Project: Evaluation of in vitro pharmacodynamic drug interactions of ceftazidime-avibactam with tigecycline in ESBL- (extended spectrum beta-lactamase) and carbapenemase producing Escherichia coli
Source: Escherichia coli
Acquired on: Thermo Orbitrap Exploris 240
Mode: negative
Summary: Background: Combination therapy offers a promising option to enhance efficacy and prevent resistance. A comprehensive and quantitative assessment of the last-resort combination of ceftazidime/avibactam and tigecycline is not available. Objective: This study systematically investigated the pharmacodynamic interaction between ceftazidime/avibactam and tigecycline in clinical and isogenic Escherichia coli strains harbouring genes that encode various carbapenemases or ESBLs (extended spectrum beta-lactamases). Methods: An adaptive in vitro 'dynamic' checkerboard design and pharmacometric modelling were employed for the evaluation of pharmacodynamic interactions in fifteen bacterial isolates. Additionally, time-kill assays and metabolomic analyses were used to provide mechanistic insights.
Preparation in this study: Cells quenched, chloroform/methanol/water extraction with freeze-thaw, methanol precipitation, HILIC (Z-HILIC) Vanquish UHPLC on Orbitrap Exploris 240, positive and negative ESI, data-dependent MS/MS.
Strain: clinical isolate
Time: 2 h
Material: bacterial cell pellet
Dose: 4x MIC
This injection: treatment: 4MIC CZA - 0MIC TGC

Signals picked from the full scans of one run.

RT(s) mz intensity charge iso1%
1127 173.0469 6.3e4 - -
1130 61.0181 2.1e6 - -
1130 116.9286 9.9e5 - -
1131 61.0181 2.1e6 - -
1131 196.9046 1.2e5 - -
1131 136.8633 6.0e4 - -
1132 65.0145 1.3e6 - -
1133 107.0364 9.7e5 - -
1133 141.0170 5.9e5 - -
1133 131.0363 2.5e5 - -
1134 171.8318 1.6e5 - -
1135 183.0677 1.3e5 - -
1135 212.0942 1.2e5 - -
1135 197.0833 6.2e4 - -
1137 214.0735 8.6e4 - -
1137 237.0895 8.3e4 - -
1137 201.0783 7.7e4 - -
1137 243.1000 6.5e4 - -
1137 188.0579 6.4e4 - -
1138 155.0019 8.9e5 - -
1138 136.8632 5.6e4 - -
1139 65.0145 2.0e6 1 4
1139 109.0408 1.3e6 1 5
1139 107.0364 1.1e6 - -
1139 91.0302 9.7e5 - -
1139 145.0520 7.8e5 1 7
1139 132.0568 6.8e5 - -
1139 68.0142 6.7e5 - -
1139 124.0517 5.6e5 - -
1139 130.0412 4.9e5 - -
1139 171.0678 4.8e5 1 8
1139 163.0627 4.2e5 - -
1139 120.0568 4.2e5 - -
1139 92.0255 4.1e5 - -
1139 159.0678 3.7e5 1 11
1139 186.0786 3.6e5 1 11
1139 118.0412 3.6e5 - -
1139 148.0518 3.6e5 - -
1139 157.0521 3.6e5 1 13
1139 131.0364 3.3e5 - -
1139 82.0299 3.2e5 - -
1139 136.0517 3.2e5 - -
1139 133.0521 3.1e5 - -
1139 97.0408 2.9e5 - -
1139 121.0521 2.9e5 - -
1139 105.0459 2.9e5 - -
1139 65.9986 2.8e5 - -
1139 123.0565 2.8e5 - -
1139 134.0361 2.6e5 - -
1139 122.0361 2.3e5 - -
1139 66.0098 2.3e5 - -
1139 67.0302 2.3e5 - -
1139 150.0674 2.2e5 - -
1139 198.0786 2.2e5 - -
1139 144.0568 2.1e5 - -
1139 110.0361 2.1e5 - -
1139 138.0674 2.1e5 - -
1139 147.0677 2.1e5 - -
1139 95.0251 2.0e5 - -
1139 173.0834 1.9e5 - -
1139 107.0252 1.7e5 - -
1139 213.0895 1.7e5 - -
1139 172.0630 1.7e5 - -
1139 134.0725 1.6e5 - -
1139 96.0568 1.6e5 - -
1139 116.0255 1.5e5 - -
1139 210.0786 1.5e5 - -
1139 225.0895 1.4e5 - -
1139 90.0098 1.4e5 - -
1139 189.0783 1.4e5 - -
1139 187.0627 1.4e5 - -
1139 162.0674 1.4e5 - -
1139 149.0470 1.3e5 - -
1139 104.0255 1.3e5 - -
1139 177.0783 1.3e5 - -
1139 161.0834 1.3e5 - -
1139 190.0736 1.3e5 - -
1139 81.0459 1.2e5 - -
1139 146.0725 1.1e5 - -
1139 108.0568 1.1e5 - -
1139 184.0630 1.1e5 - -
1139 202.0735 1.1e5 - -
1139 108.0204 1.1e5 - -
1139 185.0834 1.0e5 - -
1139 200.0942 1.0e5 - -
1139 160.0518 9.6e4 - -
1139 121.0408 9.2e4 - -
1139 79.0302 9.1e4 - -
1139 216.0891 9.0e4 - -
1139 161.0471 8.8e4 - -
1139 169.0521 8.6e4 - -
1139 173.0470 8.1e4 - -
1139 93.0094 7.9e4 - -
1139 165.0782 7.9e4 - -
1139 158.0473 7.7e4 - -
1139 137.0358 7.6e4 - -
1139 178.0623 7.5e4 - -
1139 228.0892 7.4e4 - -
1139 174.0786 7.0e4 - -
1139 239.1052 7.0e4 - -
1139 146.0361 6.8e4 - -
1139 142.0411 6.4e4 - -
1139 166.0623 6.4e4 - -
1139 139.0514 6.3e4 - -
1139 162.0787 6.3e4 - -
1139 133.0408 5.7e4 - -
1139 134.0599 5.6e4 - -
1140 702.4963 9.7e4 - -
1141 171.8319 1.7e5 - -
1142 155.0018 9.2e5 - -
1142 61.0181 2.2e6 - -
1142 83.0251 2.1e6 - -
1142 702.5075 1.4e5 - -
1145 96.0568 1.4e5 - -
1147 65.0145 2.1e6 - -
1147 83.0251 2.1e6 - -
1147 107.0364 9.6e5 - -
1147 145.0521 7.9e5 - -
1147 130.0411 5.0e5 - -
1147 131.0364 3.8e5 - -
1147 133.0521 3.6e5 - -
1147 105.0459 3.1e5 - -
1147 148.0517 3.1e5 - -
1147 147.0677 2.8e5 - -
1147 144.0568 2.2e5 - -
1147 66.0098 2.0e5 - -
1147 116.0255 1.9e5 - -
1147 134.0725 1.9e5 - -
1147 108.0568 1.4e5 - -
1147 146.0725 1.3e5 - -
1148 61.0181 2.0e6 - -
1149 155.0019 9.1e5 - -
1149 136.8633 6.4e4 - -
1150 171.8319 1.8e5 - -
1153 65.0145 2.1e6 - -
1153 109.0408 1.3e6 - -
1153 91.0302 1.0e6 1 6
1153 145.0520 7.5e5 - -
1153 132.0568 6.4e5 - -
1153 130.0411 5.3e5 - -
1153 131.0364 3.9e5 - -
1153 118.0411 3.6e5 - -
1153 105.0459 3.1e5 - -
1153 136.0517 2.9e5 - -
1153 150.0674 2.5e5 - -
1153 66.0098 2.4e5 - -
1153 122.0360 2.4e5 - -
1153 116.0255 1.9e5 - -
1153 90.0098 1.6e5 - -
1153 108.0204 1.3e5 - -
1153 149.0470 1.0e5 - -
1153 117.0207 7.9e4 - -
1153 135.0677 5.8e4 - -
1153 61.0181 2.1e6 - -
1153 194.9089 1.3e5 - -
1154 186.0786 4.8e5 - -
1154 172.0630 2.7e5 - -
1154 213.0894 2.4e5 - -
1154 210.0785 1.9e5 - -
1154 183.0677 1.8e5 - -
1154 237.0895 1.5e5 - -
1155 83.0251 1.9e6 - -
1155 107.0363 7.5e5 - -
1155 124.0517 4.6e5 - -
1155 120.0568 4.3e5 - -
1155 147.0677 2.4e5 - -
1155 110.0360 2.2e5 - -
1155 138.0674 1.6e5 - -
1155 104.0255 1.5e5 - -
1155 146.0725 1.2e5 - -
1155 108.0568 1.1e5 - -
1156 94.9806 3.8e5 - -
1156 136.8633 7.0e4 - -
1157 73.0295 7.7e5 - -
1158 167.8368 6.1e5 - -
1158 171.8318 1.8e5 - -
1159 136.8633 6.8e4 - -
1160 61.0182 2.1e6 - -
1161 83.0251 1.9e6 - -
1161 216.0892 1.4e5 - -
1161 187.0627 1.3e5 - -
1161 214.0736 1.2e5 - -
1161 252.1004 9.6e4 - -
1161 223.0738 8.1e4 - -
1161 251.1052 7.6e4 - -
1163 171.8319 1.8e5 - -
1163 61.0181 2.1e6 - -
1163 198.0787 3.7e5 - -
1163 213.0895 2.9e5 - -
1163 173.0834 2.8e5 - -
1163 225.0895 2.7e5 - -
1163 212.0943 2.1e5 - -
1163 210.0786 2.0e5 - -
1163 183.0678 2.0e5 - -
1163 185.0835 1.9e5 - -
1163 200.0943 1.8e5 - -
1163 184.0630 1.7e5 - -
1163 237.0895 1.5e5 - -
1163 196.0630 1.4e5 - -
1163 169.0522 1.2e5 - -
1163 688.4913 1.2e5 - -
1163 239.1052 1.1e5 - -
1163 188.0944 1.1e5 - -
1163 156.0569 1.1e5 - -
1163 211.0738 1.0e5 - -
1163 224.0943 9.6e4 - -
1163 201.0783 9.5e4 - -
1163 255.1001 8.7e4 - -
1163 230.1049 8.0e4 - -
1163 240.1005 7.2e4 - -
1163 278.1160 6.8e4 - -
1163 238.0847 6.5e4 - -
1165 107.0364 1.2e6 - -
1165 138.0674 2.4e5 - -
1165 134.0599 8.9e4 - -
1165 61.0205 8.7e4 - -
1165 142.0412 8.2e4 - -
1166 202.0736 1.4e5 - -
1168 171.0678 7.4e5 - -
1168 172.0630 2.7e5 - -
1168 189.0784 2.1e5 - -
1168 190.0736 1.6e5 - -
1168 173.0470 1.2e5 - -
1168 227.1052 8.9e4 - -
1168 188.0579 7.8e4 - -
1168 135.0565 7.8e4 - -
1168 226.1100 6.2e4 - -
1168 170.0474 6.1e4 - -
1168 121.0296 5.7e4 - -
1168 204.0891 9.3e4 - -
1168 243.1000 7.9e4 - -
1170 145.0521 1.0e6 - -
1170 130.0412 6.6e5 1 8
1170 157.0521 5.9e5 - -
1170 131.0364 5.0e5 - -
1170 116.0255 2.5e5 - -
1170 104.0256 2.3e5 - -
1170 107.0252 2.2e5 - -
1170 90.0098 2.1e5 - -
1170 146.0725 1.7e5 - -
1170 106.0386 1.3e5 - -
1170 228.0892 1.0e5 - -
1170 146.0361 7.8e4 - -
1170 89.0146 7.7e4 - -
1170 117.0207 7.6e4 - -
1170 174.0674 7.0e4 - -
1170 143.0365 6.6e4 - -
1170 119.0364 6.0e4 - -
1170 133.0409 5.9e4 - -
1170 135.0313 5.6e4 - -
1171 66.0098 2.9e5 - -
1171 114.9364 1.4e5 - -
1171 163.9084 1.0e5 - -
1172 171.8320 2.4e5 - -
1173 179.0383 2.3e5 - -
1173 136.8633 7.3e4 - -
1175 96.0568 1.9e5 - -
1175 90.0098 1.6e5 - -
1175 61.0181 2.1e6 - -
1178 163.9084 5.8e4 - -
1178 213.0896 3.8e5 - -
1178 225.0896 3.2e5 - -
1178 212.0943 2.3e5 - -
1178 237.0895 1.8e5 - -
1178 214.0736 1.8e5 - -
1178 239.1052 1.7e5 - -
1178 188.0944 1.7e5 - -
1178 156.0569 1.6e5 - -
1178 228.0892 1.5e5 - -
1178 173.0470 1.5e5 - -
1178 201.0784 1.4e5 - -
1178 169.0521 1.3e5 - -
1178 227.1052 1.2e5 - -
1178 252.1005 1.2e5 - -
1178 158.0474 1.2e5 - -
1178 251.1052 1.1e5 - -
1178 223.0739 1.0e5 - -
1178 241.0844 8.7e4 - -
1178 182.0474 8.3e4 - -
1178 197.0834 8.2e4 - -
1178 200.0579 6.7e4 - -
1178 226.1100 5.7e4 - -
1179 688.4918 7.4e4 - -
1179 73.0295 8.2e5 - -
1182 136.8633 7.6e4 - -
1183 251.1052 1.0e5 - -
1183 60.0172 8.5e4 - -
1183 73.0296 8.8e5 - -
1186 61.0181 2.1e6 - -
1187 132.0569 7.6e5 - -
1187 66.0098 3.6e5 - -
1187 119.0252 7.0e4 - -
1190 213.0896 3.2e5 - -
1190 225.0896 2.7e5 - -
1190 185.0835 2.3e5 - -
1190 189.0784 2.3e5 - -
1190 210.0787 2.3e5 - -
1190 239.1052 1.7e5 - -
1190 237.0896 1.7e5 - -
1190 216.0892 1.7e5 - -
1190 187.0627 1.7e5 - -
1190 169.0522 1.3e5 - -
1190 252.1004 1.3e5 - -
1190 173.0470 1.2e5 - -
1190 251.1052 1.1e5 - -
1190 211.0739 1.1e5 - -
1190 224.0943 1.1e5 - -
1190 201.0784 1.1e5 - -
1190 266.1160 8.6e4 - -
1190 223.0739 8.3e4 - -
1190 172.0712 7.9e4 - -
1190 257.1158 7.2e4 - -
1190 200.0580 6.5e4 - -
1191 90.0098 2.1e5 - -
1191 278.1160 7.0e4 - -
1192 73.0295 9.6e5 - -
1193 136.8633 8.7e4 - -
1194 61.0182 2.0e6 - -
1194 688.4909 9.6e4 - -
1195 90.0098 2.3e5 - -
